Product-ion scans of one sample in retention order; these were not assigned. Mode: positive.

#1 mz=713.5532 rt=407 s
BEGIN PEAKS
mz[713.555]=100
mz[711.575]=27
mz[175.130]=13
mz[186.120]=10
mz[710.454]=8
mz[137.101]=8
mz[621.418]=7
mz[108.080]=7
mz[99.075]=7
mz[101.089]=7
mz[711.800]=7
mz[215.150]=6
mz[679.462]=5
mz[302.208]=5
mz[365.137]=5
mz[710.607]=5
mz[117.084]=5
mz[711.139]=4
END PEAKS

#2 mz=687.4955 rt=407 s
BEGIN PEAKS
mz[117.087]=100
mz[175.130]=67
mz[108.081]=55
mz[233.172]=52
mz[137.104]=43
mz[115.071]=29
mz[157.118]=23
mz[87.038]=22
mz[166.124]=22
mz[99.075]=20
mz[291.218]=17
mz[349.259]=12
mz[118.090]=12
mz[101.091]=11
mz[176.133]=10
mz[215.145]=9
mz[234.176]=9
mz[204.151]=8
END PEAKS

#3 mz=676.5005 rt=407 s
BEGIN PEAKS
mz[365.135]=100
mz[337.105]=41
mz[366.139]=18
mz[117.086]=9
mz[175.132]=7
mz[173.149]=5
mz[338.107]=4
mz[115.106]=3
mz[307.260]=3
mz[367.144]=3
mz[234.179]=2
mz[349.208]=2
mz[365.085]=2
END PEAKS

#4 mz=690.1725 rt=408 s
BEGIN PEAKS
mz[175.130]=100
mz[137.104]=72
mz[186.121]=68
mz[117.086]=64
mz[233.173]=64
mz[195.150]=61
mz[108.081]=53
mz[166.126]=52
mz[447.298]=46
mz[291.215]=45
mz[214.155]=44
mz[227.197]=41
mz[215.146]=40
mz[195.800]=37
mz[224.167]=36
mz[99.076]=36
mz[176.133]=34
mz[505.337]=32
END PEAKS

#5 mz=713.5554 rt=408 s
BEGIN PEAKS
mz[713.556]=100
mz[711.577]=23
mz[117.087]=12
mz[447.293]=10
mz[175.131]=9
mz[233.175]=9
mz[711.471]=9
mz[215.146]=9
mz[99.073]=8
mz[505.335]=6
mz[101.090]=5
mz[166.129]=5
mz[621.420]=5
mz[137.098]=5
mz[157.117]=5
mz[710.470]=5
mz[710.159]=5
mz[291.213]=4
END PEAKS

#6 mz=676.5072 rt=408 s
BEGIN PEAKS
mz[365.136]=100
mz[337.105]=49
mz[366.139]=13
mz[338.103]=7
mz[175.132]=6
mz[117.086]=4
mz[157.120]=4
mz[173.154]=4
mz[115.104]=3
mz[174.142]=2
mz[367.139]=2
mz[337.147]=2
END PEAKS

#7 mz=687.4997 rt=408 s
BEGIN PEAKS
mz[117.086]=100
mz[175.131]=78
mz[108.081]=57
mz[233.172]=54
mz[137.102]=48
mz[166.124]=28
mz[115.069]=23
mz[87.038]=21
mz[157.119]=20
mz[99.075]=20
mz[291.213]=17
mz[215.149]=15
mz[195.145]=15
mz[425.312]=13
mz[176.134]=10
mz[214.151]=10
mz[227.198]=9
mz[101.091]=9
END PEAKS

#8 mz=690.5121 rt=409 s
BEGIN PEAKS
mz[108.080]=100
mz[117.086]=86
mz[175.129]=83
mz[227.198]=76
mz[233.173]=56
mz[137.102]=56
mz[166.123]=54
mz[186.122]=54
mz[215.146]=46
mz[81.025]=39
mz[87.037]=33
mz[195.145]=32
mz[447.293]=32
mz[157.118]=28
mz[115.067]=25
mz[101.091]=25
mz[505.332]=24
mz[244.163]=24
END PEAKS

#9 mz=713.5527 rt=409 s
BEGIN PEAKS
mz[713.553]=100
mz[711.570]=19
mz[175.128]=14
mz[117.084]=14
mz[166.127]=10
mz[137.103]=8
mz[710.466]=7
mz[710.799]=7
mz[186.123]=6
mz[679.464]=5
mz[157.115]=4
mz[505.331]=4
mz[87.038]=4
mz[301.707]=4
mz[233.177]=4
mz[710.122]=4
mz[302.203]=4
mz[711.814]=3
END PEAKS

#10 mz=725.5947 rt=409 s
BEGIN PEAKS
mz[725.589]=100
mz[663.449]=21
mz[723.576]=12
mz[607.392]=11
mz[309.279]=10
mz[551.332]=8
mz[664.449]=7
mz[685.432]=6
mz[723.522]=6
mz[608.386]=5
mz[117.087]=5
mz[427.249]=5
mz[310.278]=5
mz[321.658]=4
mz[175.131]=4
mz[384.331]=4
mz[353.210]=4
mz[443.310]=4
END PEAKS

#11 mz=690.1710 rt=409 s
BEGIN PEAKS
mz[108.080]=100
mz[233.174]=94
mz[166.123]=91
mz[215.144]=86
mz[137.103]=66
mz[117.087]=64
mz[227.198]=59
mz[186.122]=58
mz[195.145]=55
mz[244.164]=53
mz[99.074]=53
mz[115.071]=39
mz[679.475]=38
mz[157.120]=36
mz[262.197]=33
mz[389.251]=33
mz[101.093]=32
mz[175.129]=32
END PEAKS

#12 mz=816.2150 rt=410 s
BEGIN PEAKS
mz[355.069]=100
mz[299.061]=37
mz[356.071]=33
mz[357.065]=31
mz[429.091]=28
mz[281.054]=28
mz[503.100]=21
mz[239.099]=20
mz[240.092]=20
mz[813.640]=17
mz[225.043]=15
mz[577.117]=15
mz[221.079]=15
mz[117.088]=14
mz[373.082]=13
mz[467.312]=13
mz[295.097]=13
mz[99.073]=13
END PEAKS

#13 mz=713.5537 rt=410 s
BEGIN PEAKS
mz[713.561]=100
mz[711.579]=37
mz[175.129]=20
mz[186.118]=20
mz[166.128]=19
mz[710.559]=12
mz[99.075]=12
mz[117.087]=11
mz[137.103]=11
mz[157.119]=10
mz[291.215]=9
mz[710.804]=9
mz[108.081]=8
mz[233.173]=8
mz[243.181]=8
mz[215.138]=8
mz[505.337]=8
mz[227.197]=7
END PEAKS

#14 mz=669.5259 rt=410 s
BEGIN PEAKS
mz[669.528]=100
mz[667.549]=9
mz[666.548]=5
mz[175.132]=5
mz[365.146]=5
mz[644.919]=5
mz[666.637]=4
mz[667.430]=4
mz[666.582]=4
mz[643.618]=4
mz[293.272]=4
mz[337.104]=4
mz[194.103]=4
mz[398.396]=4
mz[666.425]=4
mz[87.041]=3
mz[560.466]=3
mz[667.090]=3
END PEAKS

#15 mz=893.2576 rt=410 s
BEGIN PEAKS
mz[355.066]=100
mz[371.101]=52
mz[356.069]=44
mz[445.118]=41
mz[299.059]=36
mz[341.015]=35
mz[359.033]=33
mz[117.087]=29
mz[563.378]=29
mz[223.063]=27
mz[273.195]=26
mz[215.152]=23
mz[281.050]=22
mz[429.085]=22
mz[446.121]=22
mz[875.241]=21
mz[360.251]=21
mz[505.112]=21
END PEAKS

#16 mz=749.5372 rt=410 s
BEGIN PEAKS
mz[117.088]=100
mz[175.129]=88
mz[283.264]=79
mz[166.129]=66
mz[227.201]=55
mz[233.174]=49
mz[108.079]=39
mz[196.140]=38
mz[185.116]=34
mz[273.188]=33
mz[447.294]=31
mz[186.119]=28
mz[243.152]=28
mz[272.180]=27
mz[621.406]=26
mz[157.116]=26
mz[313.194]=26
mz[115.072]=25
END PEAKS

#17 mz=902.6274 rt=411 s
BEGIN PEAKS
mz[902.615]=100
mz[899.687]=18
mz[900.643]=17
mz[331.223]=12
mz[337.108]=11
mz[619.904]=8
mz[157.119]=8
mz[186.121]=7
mz[899.095]=7
mz[900.138]=7
mz[539.306]=7
mz[900.714]=7
mz[356.078]=6
mz[876.605]=6
mz[244.165]=6
mz[261.136]=6
mz[389.782]=6
mz[429.099]=6
END PEAKS

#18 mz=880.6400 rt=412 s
BEGIN PEAKS
mz[175.131]=100
mz[233.175]=68
mz[262.200]=36
mz[117.087]=30
mz[291.217]=30
mz[320.741]=22
mz[320.237]=21
mz[159.134]=20
mz[137.102]=19
mz[115.070]=18
mz[195.139]=16
mz[99.076]=15
mz[157.121]=15
mz[87.037]=14
mz[204.153]=13
mz[367.271]=12
mz[349.254]=11
mz[599.441]=11
END PEAKS

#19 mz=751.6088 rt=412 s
BEGIN PEAKS
mz[751.603]=100
mz[117.086]=58
mz[175.129]=25
mz[81.024]=21
mz[233.171]=20
mz[137.101]=17
mz[99.076]=17
mz[273.186]=16
mz[737.526]=16
mz[157.116]=14
mz[115.070]=14
mz[166.122]=12
mz[621.415]=12
mz[485.339]=12
mz[292.214]=11
mz[496.332]=11
mz[505.331]=11
mz[283.268]=10
END PEAKS

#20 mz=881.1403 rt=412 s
BEGIN PEAKS
mz[175.130]=100
mz[233.173]=91
mz[117.086]=40
mz[204.151]=36
mz[291.219]=34
mz[262.195]=32
mz[349.255]=29
mz[137.103]=28
mz[320.239]=27
mz[115.068]=27
mz[99.074]=26
mz[157.119]=26
mz[195.146]=21
mz[108.080]=21
mz[291.715]=20
mz[367.269]=16
mz[87.038]=15
mz[215.163]=13
END PEAKS

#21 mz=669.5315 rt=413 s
BEGIN PEAKS
mz[669.526]=100
mz[365.135]=7
mz[667.547]=5
mz[353.164]=4
mz[634.616]=4
mz[325.202]=4
mz[608.468]=4
mz[429.064]=3
mz[228.205]=3
mz[322.246]=3
mz[666.582]=3
mz[324.171]=3
mz[666.467]=3
mz[667.857]=3
mz[233.154]=3
mz[229.137]=3
mz[309.898]=3
mz[313.199]=3
END PEAKS

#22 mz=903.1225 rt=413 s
BEGIN PEAKS
mz[903.124]=100
mz[901.620]=18
mz[679.455]=11
mz[900.144]=11
mz[900.642]=9
mz[447.290]=7
mz[622.424]=6
mz[899.964]=5
mz[901.126]=5
mz[360.249]=5
mz[860.554]=4
mz[99.075]=4
mz[795.539]=4
mz[839.951]=4
mz[899.658]=3
mz[853.577]=3
mz[445.282]=3
mz[892.165]=3
END PEAKS

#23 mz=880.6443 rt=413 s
BEGIN PEAKS
mz[233.173]=100
mz[175.130]=76
mz[117.087]=43
mz[291.219]=38
mz[262.195]=35
mz[425.316]=26
mz[137.102]=26
mz[108.079]=26
mz[166.125]=25
mz[159.136]=25
mz[349.261]=23
mz[157.118]=22
mz[195.146]=21
mz[115.074]=21
mz[204.151]=20
mz[291.719]=19
mz[599.434]=18
mz[215.163]=16
END PEAKS

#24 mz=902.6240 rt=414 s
BEGIN PEAKS
mz[902.621]=100
mz[900.145]=13
mz[899.681]=7
mz[900.676]=6
mz[621.420]=4
mz[563.368]=4
mz[371.852]=4
mz[456.069]=4
mz[210.146]=3
mz[117.087]=3
mz[351.263]=3
mz[838.979]=3
mz[899.616]=3
mz[215.147]=3
mz[290.153]=3
mz[505.328]=3
mz[679.465]=3
mz[847.233]=3
END PEAKS

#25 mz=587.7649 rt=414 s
BEGIN PEAKS
mz[117.087]=100
mz[175.128]=90
mz[586.052]=56
mz[108.081]=43
mz[558.018]=41
mz[233.174]=32
mz[166.125]=31
mz[137.103]=23
mz[157.119]=21
mz[195.141]=19
mz[87.038]=15
mz[367.270]=12
mz[349.257]=11
mz[88.041]=11
mz[417.250]=10
mz[224.167]=9
mz[455.997]=9
mz[251.152]=9
END PEAKS

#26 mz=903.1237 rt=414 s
BEGIN PEAKS
mz[903.121]=100
mz[900.146]=12
mz[901.608]=11
mz[901.138]=6
mz[117.086]=5
mz[900.656]=5
mz[899.677]=5
mz[563.384]=4
mz[505.328]=4
mz[737.538]=4
mz[621.405]=3
mz[737.498]=3
mz[186.122]=3
mz[574.398]=3
mz[892.624]=3
mz[894.912]=3
mz[369.249]=3
mz[885.054]=3
END PEAKS

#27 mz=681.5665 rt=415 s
BEGIN PEAKS
mz[365.136]=100
mz[337.104]=49
mz[681.564]=28
mz[175.128]=24
mz[366.140]=21
mz[117.087]=19
mz[108.080]=16
mz[233.171]=14
mz[338.111]=8
mz[137.101]=7
mz[115.070]=6
mz[87.037]=5
mz[195.150]=5
mz[99.074]=4
mz[291.213]=4
mz[166.123]=4
mz[204.152]=4
mz[157.119]=3
END PEAKS

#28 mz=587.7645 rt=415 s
BEGIN PEAKS
mz[108.081]=100
mz[117.087]=97
mz[175.130]=77
mz[233.171]=50
mz[137.101]=45
mz[586.048]=34
mz[115.070]=27
mz[166.123]=26
mz[87.039]=25
mz[291.218]=20
mz[118.089]=18
mz[195.146]=18
mz[425.311]=15
mz[99.075]=14
mz[483.349]=12
mz[558.005]=9
mz[177.135]=8
mz[262.194]=8
END PEAKS

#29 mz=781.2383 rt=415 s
BEGIN PEAKS
mz[175.130]=100
mz[117.086]=85
mz[233.173]=83
mz[99.075]=36
mz[87.037]=32
mz[108.080]=32
mz[115.070]=32
mz[195.146]=22
mz[137.104]=18
mz[166.125]=12
mz[635.981]=10
mz[215.163]=9
mz[173.122]=9
mz[204.151]=9
mz[262.204]=9
mz[157.118]=9
mz[407.301]=9
mz[349.257]=9
END PEAKS

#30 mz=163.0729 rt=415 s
BEGIN PEAKS
mz[163.073]=100
mz[105.030]=38
mz[106.031]=12
mz[107.060]=11
mz[120.937]=7
mz[81.043]=6
END PEAKS

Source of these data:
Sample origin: Homo sapiens
Mass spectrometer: maXis
This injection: clinical group: healthy; material: skin
Dataset: DrugMetabolism
Repository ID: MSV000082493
